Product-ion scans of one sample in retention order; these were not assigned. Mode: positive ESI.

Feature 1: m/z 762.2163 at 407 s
86.0976 21
124.9996 49
184.0729 999
185.0756 325
186.0775 112
497.3401 12
758.5695 76
759.1417 17
760.1465 52
760.5858 14

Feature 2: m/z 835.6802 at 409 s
86.0975 22
125.0000 55
184.0731 999
184.8507 19
184.9605 43
185.0759 274
524.3711 18
525.3752 20
798.6015 32
832.9277 178

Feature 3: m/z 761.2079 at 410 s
86.0976 30
124.9999 68
184.0730 999
184.8505 19
184.8648 14
184.9603 50
185.0755 234
185.9236 10
186.8473 14
187.2299 11
496.3385 19
497.3424 15
758.1509 19
759.1503 92
759.6491 11

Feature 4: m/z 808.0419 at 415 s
124.9997 34
184.0729 999
185.0752 37
502.3281 12
506.3586 15
524.3704 31
603.5336 34
625.5142 50
749.5059 68
786.5984 851
787.6033 588
788.6052 255
789.6132 21

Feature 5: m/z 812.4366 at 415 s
86.0974 15
124.9996 38
184.0729 999
185.0758 369
186.0775 143
810.0031 97

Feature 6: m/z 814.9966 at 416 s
124.9994 27
184.0730 999
185.0758 398
186.0773 306
187.0798 57
812.6017 45

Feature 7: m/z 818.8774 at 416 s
184.0729 210
185.0760 19
186.0771 13
677.5468 11
786.6019 13
810.6005 999
811.6010 91
813.6050 28
814.6124 403
815.6141 37

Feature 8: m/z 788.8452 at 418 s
86.0975 16
124.9997 39
184.0731 999
185.0762 434
186.0778 197
784.5838 22
786.0791 97

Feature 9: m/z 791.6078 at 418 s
124.9999 24
184.0735 706
185.0764 276
186.0782 143
187.0801 23
188.0842 10
507.3656 10
525.3740 12
605.5356 11
629.5894 15
786.0828 10
788.6053 988
789.6106 20
791.6146 999

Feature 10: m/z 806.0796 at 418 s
184.0732 557
185.0771 24
186.0795 31
502.3262 103
503.3347 58
506.3581 59
507.3613 32
603.5344 34
604.5289 31
607.5701 15
611.5856 14
629.6051 14
651.5325 22
664.2690 13
784.5814 20
786.5916 40
787.6096 26
788.6016 157
790.6189 63
791.6129 999
804.0039 13
806.0740 22

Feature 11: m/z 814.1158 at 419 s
124.9998 29
184.0733 999
185.0763 271
186.0774 175
187.0808 24
806.0778 45
806.5721 119
812.0107 18

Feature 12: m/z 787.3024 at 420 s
86.0977 39
125.0001 88
184.0730 999
184.8506 24
184.8642 36
184.9600 67
185.0753 255
185.7771 14
186.2388 17
186.8649 17
187.1791 14
502.3276 12
503.3314 13
524.3704 30
525.3732 30
604.5373 17
784.0829 19
785.0825 168

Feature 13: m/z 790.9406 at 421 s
184.0730 999
185.0761 494
186.0773 409
187.0805 90
628.5874 39

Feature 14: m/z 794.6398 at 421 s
184.0730 655
185.0764 18
186.0780 16
653.5483 292
786.5991 999
790.6118 429
791.6141 16
792.0583 17

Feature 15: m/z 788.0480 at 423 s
86.0976 18
124.9997 42
184.0731 999
185.0760 234
186.0775 35
774.6014 41
785.0773 32
786.0787 21

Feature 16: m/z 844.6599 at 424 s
184.0728 252
786.5987 999
836.6130 576
844.6495 218

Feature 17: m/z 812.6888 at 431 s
86.0976 20
125.0000 49
184.0733 999
184.8513 14
184.9607 42
185.0747 42
524.3705 39
528.3448 14
629.5487 13
810.0132 140

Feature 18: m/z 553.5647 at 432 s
252.2690 40
253.2722 39
264.2694 459
265.2729 471
282.2791 58
283.2830 61
505.5165 31
517.5173 119
533.8168 10
534.5248 12
535.5274 999

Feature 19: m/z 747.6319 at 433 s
184.0730 999
185.0759 103

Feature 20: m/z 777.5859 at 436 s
294.3148 43
295.3194 18
307.2981 47
308.3024 23
385.2739 999
386.2772 717
392.2917 514
393.2964 238
466.3246 17
508.2791 43
509.2854 51
635.5383 119
636.5430 289
637.5587 44
758.5466 21
759.5508 44
775.0672 19

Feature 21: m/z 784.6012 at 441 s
146.9812 61
184.0727 509
361.2732 38
387.2891 33
579.5335 127
601.5153 248
637.5529 873
725.5073 440
762.5974 75
763.5986 61
778.5746 999

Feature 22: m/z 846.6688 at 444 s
184.0737 223
185.0763 11
788.6182 999
839.6362 373
846.6624 282

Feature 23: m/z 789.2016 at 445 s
86.0979 31
125.0001 70
184.0733 999
184.8509 20
184.8649 15
184.9608 47
185.0757 201
524.3701 23
525.3744 18
772.6197 26
786.0851 26
787.0923 103

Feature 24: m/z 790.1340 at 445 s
86.0975 15
124.9999 38
184.0733 999
185.0762 257
186.0779 54
787.0859 23
788.0876 34

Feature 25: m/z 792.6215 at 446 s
125.0002 5
184.0734 242
185.0765 85
186.0777 60
187.0811 8
789.6204 5
790.1006 7
790.6217 286
792.6287 999

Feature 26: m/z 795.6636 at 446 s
184.0730 188
185.0761 41
186.0777 27
606.5536 12
654.5541 20
655.5649 10
786.5995 13
788.6173 18
790.6218 35
791.6161 24
792.6259 999

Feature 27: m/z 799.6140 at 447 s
146.9817 19
184.0732 533
185.0759 33
504.3488 26
506.3611 16
605.5498 32
627.5306 93
628.5366 23
654.5571 11
658.5793 15
751.5245 136
752.5297 29
781.6614 11
786.5995 16
787.5973 12
788.6163 999
789.6204 269
790.6259 16
791.6285 11
792.6290 118
795.6124 260
796.6237 33

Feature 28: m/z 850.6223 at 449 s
184.0728 312
763.6008 18
785.6508 16
786.5985 759
792.6304 15
850.6318 999

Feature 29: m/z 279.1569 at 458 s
56.9647 48
98.9755 446
116.9857 158
129.0689 60
134.9964 145
149.0232 999
153.0072 44
158.9940 67
159.0323 126
171.0312 39
173.0496 91
177.0065 395
177.0409 362
195.0173 563
195.0541 353
201.0468 173
205.0857 126
209.0679 46
219.0564 708
219.0917 39
237.0289 73
237.0656 264

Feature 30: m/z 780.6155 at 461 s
118.1229 10
184.0731 57
307.3004 18
389.3052 348
392.2920 150
439.2003 13
495.2652 59
512.3128 18
551.3305 54
580.5376 63
597.4880 17
607.3892 73
639.5717 388
663.4535 106
721.5060 999

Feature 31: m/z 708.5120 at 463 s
383.1372 7
439.2025 40
495.2649 147
551.3265 196
567.5900 7
607.3900 226
636.5669 9
641.5111 430
663.4514 682
667.2410 28
685.4369 287
685.5192 12
701.3904 10
701.4146 33
701.4518 10
701.5209 24
701.5875 14
701.6437 13
708.5100 999

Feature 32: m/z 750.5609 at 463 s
88.0756 7
88.1130 133
184.0714 10
185.0725 8
439.2065 34
493.6887 7
495.2634 143
551.3250 196
567.5534 9
607.3885 222
641.5106 90
663.4506 405
663.5060 7
667.2476 6
685.4384 71
701.4050 10
701.5787 15
708.2654 9
708.5087 467
708.5734 12
748.1799 11
750.5568 999

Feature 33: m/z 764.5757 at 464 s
102.1280 48
184.0728 120
185.0740 37
186.0783 14
439.2049 15
495.2645 64
495.3026 10
551.3263 93
579.5361 67
607.3943 92
623.5683 15
641.5179 54
663.4514 250
667.2439 24
685.4340 19
708.2594 12
708.5103 222
748.1915 17
750.5548 999
750.6277 42

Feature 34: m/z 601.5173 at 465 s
149.0229 252
191.0726 38
209.0773 20
247.2392 29
252.2672 58
264.2684 394
279.1588 68
282.2805 49
292.2992 69
310.3106 40
369.3525 35
384.3204 85
391.2811 171
412.3473 18
440.3907 48
532.5475 21
544.5417 111
562.5541 541
580.5104 64
580.5318 55
580.5557 211
601.5183 999

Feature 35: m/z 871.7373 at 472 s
184.0735 379
688.5753 10
795.6707 28
812.5667 52
813.6822 999
871.7354 62

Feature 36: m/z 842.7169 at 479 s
184.0724 42
649.5138 30
773.5113 29
784.5787 13
790.6314 24
832.5835 122
832.6642 999
842.7167 84

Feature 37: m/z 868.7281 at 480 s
59.0625 33
184.0732 218
185.0746 15
264.2699 22
604.6003 26
612.5989 20
630.6259 46
649.5208 24
766.6541 35
773.5108 17
784.5786 43
792.6715 105
809.5503 46
810.6001 882
811.6247 16
832.5847 85
832.6608 530
835.5413 18
842.6038 74
842.6636 539
842.7206 183
868.7329 999

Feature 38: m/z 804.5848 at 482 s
184.0733 59
185.0766 15
186.0787 11
413.2664 60
414.2693 47
617.1741 18
617.5104 999
621.4845 51
641.5869 14
663.5651 22
745.4774 51
761.5475 52

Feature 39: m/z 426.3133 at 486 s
59.0514 99
59.0634 222
101.0631 193
149.0256 760
150.0271 670
151.0289 352
151.0481 118
167.0354 41
168.0316 125
281.1694 269
393.2158 191
393.2932 999
409.2903 65
426.3129 199

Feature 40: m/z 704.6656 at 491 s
59.0625 69
184.0737 47
250.2490 42
252.2668 47
262.2523 165
264.2679 345
280.2641 37
282.2799 100
369.3495 37
548.4943 28
553.4630 213
576.5331 416
589.4518 66
589.5343 344
598.5967 34
610.5786 28
610.5910 40
628.6057 999
646.5295 151
646.5628 26
646.6147 312
704.6655 419

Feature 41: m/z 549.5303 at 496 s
107.0499 122
108.0530 44
121.0645 17
149.0228 18
149.0593 428
150.0628 137
163.1121 60
164.1152 25
167.0699 275
168.0732 88
205.1231 29
206.1270 20
219.1747 26
220.1772 21
391.2860 45
419.3516 252
420.3562 759
474.8896 11
475.4153 163
476.4190 999
478.3887 78
532.4825 146

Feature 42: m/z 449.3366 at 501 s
59.0623 999
149.0234 277
167.0333 65
209.0837 18
279.1615 74
391.2835 333
436.3391 468
436.3875 28
449.3378 563

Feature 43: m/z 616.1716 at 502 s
88.1124 36
251.0479 50
262.2500 50
307.1080 35
327.2938 35
329.3025 25
363.1685 102
391.2888 28
419.2410 59
434.2469 15
436.3415 34
449.3436 114
449.3985 20
475.2974 148
492.3997 116
492.5201 26
498.1590 21
557.1625 220
571.4658 17
580.5437 17
581.5361 43
616.1758 999

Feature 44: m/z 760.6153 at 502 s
184.0730 371
557.1667 27
616.1754 123
616.4689 18
619.6027 999
758.1411 15

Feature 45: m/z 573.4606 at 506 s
59.0616 790
88.1115 15
182.1887 65
556.5126 76
556.5352 114
573.4666 999

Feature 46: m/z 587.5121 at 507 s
59.0623 280
87.0443 18
165.0527 13
181.0879 24
221.1222 73
259.1671 28
370.3615 23
413.2693 36
529.4631 366
531.3676 41
573.4630 31
573.4864 24
574.3038 42
574.3850 42
574.4122 47
574.4684 99
574.5184 999
574.5461 71
587.5159 467

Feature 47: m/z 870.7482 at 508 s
59.0618 21
184.0731 73
264.2695 18
614.6293 29
632.6334 67
670.6155 27
671.6274 18
783.5698 29
791.5907 64
794.6869 183
811.5552 31
812.6158 131
812.6577 16
812.6963 63
837.6882 22
850.5641 36
850.6631 999
850.7318 29
850.7599 15
851.6705 11
853.6663 11
870.7491 486

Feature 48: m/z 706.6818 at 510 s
59.0624 145
252.2694 30
264.2688 317
282.2795 48
600.6080 19
612.6080 76
630.6167 568
648.5482 12
648.6254 89
704.4264 7
706.6813 999

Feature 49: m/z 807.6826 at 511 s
59.0636 14
184.0732 74
185.0771 14
264.2704 26
612.6195 11
630.6167 131
648.6312 15
706.6812 999
747.5483 11
747.5958 26
748.5576 12
807.6812 202

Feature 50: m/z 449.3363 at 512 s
59.0622 974
159.1280 27
163.1104 41
165.0902 186
177.0925 21
191.1077 22
261.1967 26
275.2002 36
279.0987 27
301.1378 140
339.2266 40
413.2664 999
429.2366 50
429.2859 56
429.3189 11
429.3312 33
429.3721 771
449.3391 444

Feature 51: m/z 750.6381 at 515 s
88.1123 13
359.2202 65
369.3520 43
727.5621 999
727.6454 18
750.6388 182

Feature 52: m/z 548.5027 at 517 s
71.0898 60
107.0481 219
149.0610 594
163.1138 150
167.0707 183
219.1758 244
251.0559 37
257.2218 151
286.0152 159
307.1136 537
363.1720 202
369.3486 679
369.3719 91
419.2329 279
419.3585 999
423.2220 97
475.3015 51
475.4149 763
475.4377 99
492.3254 157
492.3989 698
548.5031 599

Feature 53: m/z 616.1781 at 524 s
121.0298 21
149.0231 999
167.0327 104
191.0682 11
209.0769 13
261.1476 17
279.1596 65
391.2839 215
498.1648 15
557.1599 44
616.1757 284

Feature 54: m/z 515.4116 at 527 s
125.1037 13
137.0940 23
143.0145 45
149.0969 19
161.0953 11
162.0686 15
163.1092 22
165.0905 178
175.1129 13
177.0868 25
190.0908 12
191.1048 39
205.1204 18
219.1391 55
329.2143 62
401.3391 29
411.3721 35
429.2390 128
429.3149 100
429.3413 20
429.3732 999
515.4125 71

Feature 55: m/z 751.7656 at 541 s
88.1134 39
102.1277 58
397.3828 13
398.3873 16
439.3763 13
632.6338 23
634.6459 13
650.6472 15
656.6494 349
694.3535 30
709.3779 58
710.3833 999
711.3801 460
751.7645 268

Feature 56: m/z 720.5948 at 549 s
184.0727 57
311.2228 61
313.2796 30
317.2104 34
335.2201 71
369.3515 670
381.3514 96
399.3662 97
412.3681 31
579.5349 395
581.5421 210
646.6505 54
660.6646 74
678.6767 306
679.5559 40
686.6445 490
696.4572 29
696.5400 91
696.5893 326
696.6740 999
703.5731 79
720.5905 431

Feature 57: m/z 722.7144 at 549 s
59.0626 177
175.1477 33
184.0732 43
369.3522 423
381.3543 66
399.3685 31
579.5349 225
581.5443 52
607.5594 47
646.6523 64
678.6719 42
686.6371 63
696.5408 36
696.5965 40
696.6828 65
704.6949 100
705.4902 68
720.5240 30
720.5862 277
720.6651 121
720.7319 36
722.7134 999

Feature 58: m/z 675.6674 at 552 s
359.3462 10
360.3531 911
616.1776 29
640.6304 999
658.6394 41
675.6661 320

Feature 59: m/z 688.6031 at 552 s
359.3473 11
360.3525 720
369.3535 99
383.3330 16
384.3330 20
503.2960 10
616.1758 37
638.5811 11
640.6288 999
658.6406 17
671.5854 24
675.6635 194

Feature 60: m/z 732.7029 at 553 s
88.1134 157
133.0848 39
184.0726 104
360.3533 236
367.3364 58
369.3528 363
370.3560 104
371.3559 66
383.3323 180
384.3365 72
503.3057 62
547.3260 52
640.6259 891
671.5703 43
671.5825 43
675.6688 238
688.4809 53
688.5232 172
688.5741 677
688.6497 322
715.5862 43
732.7012 999

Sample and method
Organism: Mus musculus
Treatment: maternal Western high-fat diet, no BPA
Time: 10 months
Material: plasma
Dataset: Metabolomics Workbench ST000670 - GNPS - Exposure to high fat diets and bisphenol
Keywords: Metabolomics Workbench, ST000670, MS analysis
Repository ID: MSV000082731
